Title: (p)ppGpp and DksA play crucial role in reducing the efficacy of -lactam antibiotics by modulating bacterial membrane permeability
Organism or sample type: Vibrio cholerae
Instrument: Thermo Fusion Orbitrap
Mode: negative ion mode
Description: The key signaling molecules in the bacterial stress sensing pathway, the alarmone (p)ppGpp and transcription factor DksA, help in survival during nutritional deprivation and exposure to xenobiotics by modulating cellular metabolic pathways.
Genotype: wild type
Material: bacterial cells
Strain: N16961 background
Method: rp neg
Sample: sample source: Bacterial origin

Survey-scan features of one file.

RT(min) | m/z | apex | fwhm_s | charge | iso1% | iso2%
5.54 | 460.856 | 4.7e3 | 124 | - | - | -
5.54 | 147.940 | 4.3e3 | 32 | - | - | -
5.54 | 433.837 | 4.1e3 | 41 | - | - | -
5.54 | 267.010 | 3.9e3 | 46 | - | - | -
5.54 | 599.871 | 3.3e3 | 14 | - | - | -
5.54 | 123.020 | 3.2e3 | 14 | - | - | -
5.54 | 127.002 | 2.4e3 | 21 | - | - | -
5.54 | 139.015 | 2.3e3 | 27 | - | - | -
5.57 | 96.960 | 3.0e4 | 12 | - | - | -
5.57 | 289.934 | 4.3e3 | 11 | - | - | -
5.57 | 161.876 | 3.4e3 | 23 | - | - | -
5.57 | 182.900 | 3.3e3 | 18 | - | - | -
5.60 | 90.993 | 1.5e4 | 14 | - | - | -
5.60 | 88.988 | 4.0e3 | 9 | - | - | -
5.60 | 258.952 | 3.3e3 | 20 | - | - | -
5.63 | 424.818 | 4.1e3 | 12 | - | - | -
5.63 | 163.847 | 3.9e3 | 66 | - | - | -
5.63 | 154.933 | 3.5e3 | 64 | - | - | -
5.63 | 199.061 | 3.1e3 | 11 | - | - | -
5.63 | 125.024 | 2.9e3 | 11 | - | - | -
5.63 | 184.950 | 2.6e3 | 11 | - | - | -
5.66 | 172.007 | 1.0e4 | 9 | - | - | -
5.66 | 196.005 | 7.5e3 | 9 | - | - | -
5.66 | 197.852 | 4.3e3 | 7 | - | - | -
5.66 | 341.933 | 3.8e3 | 36 | - | - | -
5.66 | 333.865 | 3.7e3 | 25 | - | - | -
5.66 | 164.947 | 3.6e3 | 39 | - | - | -
5.66 | 147.941 | 2.3e3 | 11 | - | - | -
5.66 | 174.865 | 2.3e3 | 14 | - | - | -
5.69 | 360.178 | 2.2e4 | 7 | - | - | -
5.69 | 136.863 | 1.2e4 | 20 | - | - | -
5.69 | 193.035 | 5.1e3 | 55 | - | - | -
5.69 | 174.829 | 4.4e3 | 23 | - | - | -
5.69 | 233.004 | 3.3e3 | 43 | - | - | -
5.69 | 242.976 | 3.2e3 | 14 | - | - | -
5.69 | 102.933 | 3.1e3 | 25 | - | - | -
5.69 | 306.924 | 3.0e3 | 57 | - | - | -
5.72 | 511.853 | 5.2e3 | 94 | - | - | -
5.72 | 285.000 | 4.5e3 | 30 | - | - | -
5.72 | 246.965 | 3.6e3 | 36 | - | - | -
